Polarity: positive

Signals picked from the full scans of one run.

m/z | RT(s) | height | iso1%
534.498 | 1065 | 7.0e1 | -
553.534 | 1065 | 6.4e1 | -
522.502 | 1065 | 6.3e1 | -
615.548 | 1065 | 5.9e1 | -
561.504 | 1065 | 5.8e1 | -
537.912 | 1065 | 4.3e1 | -
693.689 | 1065 | 4.2e1 | -
525.517 | 1065 | 4.2e1 | -
877.842 | 1065 | 4.0e1 | -
653.666 | 1065 | 3.8e1 | -
421.327 | 1065 | 3.5e1 | -
570.475 | 1065 | 2.9e1 | -
486.497 | 1065 | 2.5e1 | -
338.344 | 1065 | 2.3e1 | -
546.496 | 1065 | 6.9e1 | -
577.543 | 1065 | 6.7e1 | -
637.644 | 1065 | 6.2e1 | -
700.661 | 1065 | 5.4e1 | -
611.630 | 1065 | 5.0e1 | -
712.667 | 1065 | 4.4e1 | -
740.681 | 1065 | 3.9e1 | -
129.989 | 1065 | 3.3e1 | -
683.628 | 1065 | 3.2e1 | -
514.532 | 1065 | 3.1e1 | -
704.701 | 1066 | 6.0e1 | -
563.521 | 1066 | 6.0e1 | -
629.567 | 1066 | 6.0e1 | -
520.484 | 1066 | 5.6e1 | -
532.484 | 1066 | 4.8e1 | -
509.477 | 1066 | 3.6e1 | -
507.464 | 1066 | 3.5e1 | -
500.525 | 1066 | 2.4e1 | -
490.450 | 1066 | 2.3e1 | -
787.827 | 1066 | 2.1e1 | -
600.538 | 1066 | 6.8e1 | -
627.560 | 1066 | 6.1e1 | -
704.687 | 1066 | 6.0e1 | -
628.578 | 1066 | 5.7e1 | -
657.597 | 1066 | 5.6e1 | -
675.659 | 1066 | 5.5e1 | -
494.465 | 1066 | 4.9e1 | -
535.492 | 1066 | 4.8e1 | -
625.643 | 1066 | 4.6e1 | -
542.559 | 1066 | 3.5e1 | -
105.955 | 1066 | 3.0e1 | -
516.444 | 1066 | 3.0e1 | -
557.465 | 1066 | 2.9e1 | -
766.711 | 1066 | 2.5e1 | -
755.685 | 1066 | 2.0e1 | -
619.584 | 1067 | 6.6e1 | -
498.498 | 1067 | 4.8e1 | -
401.937 | 1067 | 3.4e1 | -
549.510 | 1068 | 5.9e1 | -
486.817 | 1069 | 6.7e1 | -
107.961 | 1069 | 5.9e1 | -
375.797 | 1069 | 5.9e1 | -
192.976 | 1069 | 5.7e1 | -
109.963 | 1070 | 5.9e1 | -
139.927 | 1070 | 6.0e1 | -
230.874 | 1070 | 5.4e1 | -
178.990 | 1070 | 4.7e1 | -
124.960 | 1070 | 4.2e1 | -
108.965 | 1070 | 3.2e1 | -
159.967 | 1071 | 6.0e1 | -
127.969 | 1071 | 3.0e1 | -
491.710 | 1071 | 1.9e1 | -
165.987 | 1071 | 6.0e1 | -
109.019 | 1071 | 2.0e1 | -
427.760 | 1071 | 1.1e1 | -
420.787 | 1072 | 5.8e1 | -
283.916 | 1072 | 2.3e1 | -
140.955 | 1072 | 5.3e1 | -
254.909 | 1073 | 4.9e1 | -
163.990 | 1073 | 3.4e1 | -
621.621 | 1073 | 1.2e1 | -
253.910 | 1073 | 3.2e1 | -
396.765 | 1073 | 1.6e1 | -
551.655 | 1073 | 1.3e1 | -
173.955 | 1074 | 1.7e1 | -
294.867 | 1074 | 5.6e1 | -
201.978 | 1074 | 5.3e1 | -
108.961 | 1074 | 1.7e1 | -
156.968 | 1075 | 4.7e1 | -
453.782 | 1075 | 4.1e1 | -
408.784 | 1075 | 6.1e1 | -
117.934 | 1075 | 2.8e1 | -
480.712 | 1075 | 2.0e1 | -
148.470 | 1075 | 1.4e1 | -
304.885 | 1076 | 5.2e1 | -
184.978 | 1076 | 4.8e1 | -
110.519 | 1076 | 4.7e1 | -
139.965 | 1076 | 6.6e1 | -
110.520 | 1076 | 4.8e1 | -
136.464 | 1076 | 2.5e1 | -
187.962 | 1076 | 2.4e1 | -
140.995 | 1076 | 2.4e1 | -
105.958 | 1076 | 1.7e1 | -
163.993 | 1077 | 2.7e1 | -
109.021 | 1077 | 2.4e1 | -
418.776 | 1077 | 1.5e1 | -
336.855 | 1077 | 3.2e1 | -
103.956 | 1077 | 2.0e1 | -
532.669 | 1077 | 1.1e1 | -
310.850 | 1078 | 7.0e1 | -
144.980 | 1078 | 4.7e1 | -
578.656 | 1078 | 2.2e1 | -
134.477 | 1078 | 1.6e1 | -
223.914 | 1078 | 3.9e1 | -
500.757 | 1078 | 2.0e1 | -
173.949 | 1078 | 1.5e1 | -
309.840 | 1079 | 3.3e1 | -
206.431 | 1079 | 1.7e1 | -
210.924 | 1079 | 6.0e1 | -
133.971 | 1079 | 3.3e1 | -
166.449 | 1079 | 1.8e1 | -
124.961 | 1079 | 1.4e1 | -
581.657 | 1079 | 1.4e1 | -
560.667 | 1079 | 1.2e1 | -
427.779 | 1080 | 1.9e1 | -
137.989 | 1080 | 1.8e1 | -
129.955 | 1080 | 1.7e1 | -
386.830 | 1080 | 5.6e1 | -
185.963 | 1080 | 5.3e1 | -
249.389 | 1080 | 2.8e1 | -
183.984 | 1080 | 2.5e1 | -
125.471 | 1080 | 2.5e1 | -
145.980 | 1080 | 1.7e1 | -
455.761 | 1081 | 3.3e1 | -
185.916 | 1081 | 2.0e1 | -
241.393 | 1081 | 1.8e1 | -
194.920 | 1081 | 1.4e1 | -
275.892 | 1081 | 4.5e1 | -
578.631 | 1081 | 1.7e1 | -
148.467 | 1081 | 1.5e1 | -
421.779 | 1081 | 1.3e1 | -
104.955 | 1081 | 1.1e1 | -
599.662 | 1081 | 1.0e1 | -
293.846 | 1082 | 6.4e1 | -
165.448 | 1082 | 6.2e1 | 13
184.975 | 1082 | 4.2e1 | -
451.790 | 1082 | 2.8e1 | -
307.854 | 1082 | 2.2e1 | -
152.997 | 1082 | 1.6e1 | -
435.753 | 1082 | 1.2e1 | -
536.718 | 1082 | 1.0e1 | -
415.758 | 1082 | 3.6e1 | -
153.946 | 1082 | 1.7e1 | -
131.972 | 1083 | 2.6e1 | -
134.474 | 1083 | 2.3e1 | -
336.867 | 1083 | 2.3e1 | -
158.002 | 1083 | 1.4e1 | -
108.963 | 1083 | 1.0e1 | -
363.793 | 1083 | 3.9e1 | -
294.849 | 1083 | 1.4e1 | -
206.936 | 1083 | 1.2e1 | -
338.846 | 1084 | 6.7e1 | -
112.961 | 1084 | 4.8e1 | -
138.990 | 1084 | 1.8e1 | -
131.934 | 1084 | 2.1e1 | -
127.968 | 1084 | 1.4e1 | -
410.777 | 1085 | 3.9e1 | -
304.886 | 1085 | 3.0e1 | -
503.742 | 1085 | 2.5e1 | -
131.929 | 1085 | 2.3e1 | -
144.937 | 1085 | 2.0e1 | -
115.967 | 1085 | 5.3e1 | -
285.885 | 1085 | 1.4e1 | -
305.873 | 1086 | 5.0e1 | -
115.971 | 1086 | 4.8e1 | -
134.478 | 1086 | 1.5e1 | -
509.717 | 1086 | 1.1e1 | -
263.867 | 1086 | 3.0e1 | -
337.858 | 1086 | 1.3e1 | -
322.346 | 1087 | 1.2e1 | -
122.967 | 1087 | 1.2e1 | -
129.953 | 1087 | 1.0e1 | -
134.475 | 1087 | 1.3e1 | -
126.971 | 1088 | 1.4e1 | -
270.877 | 1088 | 1.0e1 | -
172.956 | 1088 | 1.7e1 | -
486.737 | 1088 | 1.3e1 | -
408.783 | 1090 | 3.1e1 | -
147.964 | 1090 | 2.6e1 | -
144.979 | 1090 | 1.8e1 | -
363.790 | 1090 | 3.3e1 | -
171.989 | 1091 | 2.0e1 | -
210.929 | 1091 | 2.0e1 | -
416.747 | 1091 | 1.8e1 | -
234.945 | 1091 | 5.3e1 | -
144.936 | 1091 | 1.8e1 | -
149.956 | 1092 | 2.0e1 | -
336.850 | 1093 | 1.7e1 | -
137.965 | 1093 | 1.2e1 | -
235.869 | 1094 | 1.4e1 | -
408.782 | 1095 | 2.6e1 | -
234.949 | 1095 | 3.9e1 | -
184.989 | 1096 | 1.1e1 | -
117.937 | 1096 | 3.3e1 | -
171.992 | 1097 | 1.4e1 | -
194.924 | 1097 | 9.1e0 | -
246.863 | 1097 | 6.6e1 | -
195.913 | 1097 | 1.5e1 | -
135.943 | 1097 | 1.1e1 | -
139.962 | 1098 | 4.3e1 | -
107.954 | 1098 | 1.4e1 | -
149.947 | 1098 | 1.6e1 | -
111.021 | 1099 | 1.7e1 | -
131.931 | 1099 | 1.5e1 | -
276.892 | 1099 | 1.3e1 | -
210.917 | 1100 | 1.1e1 | -
117.934 | 1102 | 3.3e1 | -
363.794 | 1102 | 1.9e1 | -
276.910 | 1103 | 1.0e1 | -
182.982 | 1103 | 3.7e1 | -
241.882 | 1103 | 1.3e1 | -
153.949 | 1103 | 1.2e1 | -
149.949 | 1104 | 1.5e1 | -
275.892 | 1105 | 1.4e1 | -
100.506 | 1105 | 1.1e1 | -
100.932 | 1106 | 1.7e1 | -
182.958 | 1106 | 1.7e1 | -
236.940 | 1106 | 1.2e1 | -
234.942 | 1106 | 1.9e1 | -
275.888 | 1106 | 1.2e1 | -
107.949 | 1107 | 1.7e1 | -
118.944 | 1107 | 4.2e1 | -
163.943 | 1107 | 1.2e1 | -
184.990 | 1110 | 9.5e0 | -
135.945 | 1111 | 2.3e1 | -
142.960 | 1111 | 3.3e1 | -
100.932 | 1111 | 1.8e1 | -
156.968 | 1112 | 1.4e1 | -
112.962 | 1112 | 1.8e1 | -
408.795 | 1113 | 1.5e1 | -
182.974 | 1113 | 2.3e1 | -
139.962 | 1114 | 2.9e1 | -
414.755 | 1115 | 1.8e1 | -
128.953 | 1117 | 5.0e1 | -
143.962 | 1118 | 3.2e1 | -
159.966 | 1118 | 2.9e1 | -
100.930 | 1118 | 1.1e1 | -
112.957 | 1118 | 1.2e1 | -
143.958 | 1119 | 3.2e1 | -
139.966 | 1119 | 2.8e1 | -
246.870 | 1120 | 2.1e1 | -
146.935 | 1121 | 2.0e1 | -
117.935 | 1122 | 4.4e1 | -
142.961 | 1122 | 2.4e1 | -
100.933 | 1122 | 2.3e1 | -
338.845 | 1123 | 1.3e1 | -
111.971 | 1123 | 1.1e1 | -
159.971 | 1123 | 2.8e1 | -
130.966 | 1124 | 6.0e1 | -
114.963 | 1124 | 1.3e1 | -
143.963 | 1125 | 3.6e1 | -
163.944 | 1125 | 1.8e1 | -
135.942 | 1126 | 3.2e1 | -
118.943 | 1127 | 6.5e1 | -
139.969 | 1127 | 2.5e1 | -
263.870 | 1127 | 1.6e1 | -
117.935 | 1128 | 4.2e1 | -
107.950 | 1128 | 2.3e1 | -
146.937 | 1130 | 2.0e1 | -
186.957 | 1131 | 3.9e1 | -
143.958 | 1131 | 3.5e1 | -
107.950 | 1132 | 2.1e1 | -
118.945 | 1133 | 5.1e1 | -
182.963 | 1133 | 1.2e1 | -
146.940 | 1134 | 2.3e1 | -
193.920 | 1134 | 1.6e1 | -
114.967 | 1134 | 1.4e1 | -
195.918 | 1136 | 9.2e0 | -
186.960 | 1137 | 2.2e1 | -
154.968 | 1137 | 1.4e1 | -
114.963 | 1137 | 1.3e1 | -
139.963 | 1138 | 2.2e1 | -
135.945 | 1138 | 4.2e1 | -
145.931 | 1139 | 4.4e1 | -
159.966 | 1141 | 2.4e1 | -
146.934 | 1141 | 2.0e1 | -
114.969 | 1142 | 1.3e1 | -
135.946 | 1144 | 3.9e1 | -
130.964 | 1144 | 3.2e1 | -
263.870 | 1144 | 1.1e1 | -
145.932 | 1145 | 4.4e1 | -
143.959 | 1146 | 3.1e1 | -
159.965 | 1148 | 1.9e1 | -
163.940 | 1148 | 1.7e1 | -
149.952 | 1148 | 1.3e1 | -
241.878 | 1149 | 1.2e1 | -
186.960 | 1150 | 3.0e1 | -
114.971 | 1151 | 1.1e1 | -
143.956 | 1156 | 2.8e1 | -
114.969 | 1160 | 1.3e1 | -
143.958 | 1163 | 3.2e1 | -
182.960 | 1163 | 1.0e1 | -
100.932 | 1164 | 1.7e1 | -
142.965 | 1164 | 1.7e1 | -
159.964 | 1165 | 1.2e1 | -
139.962 | 1166 | 1.2e1 | -
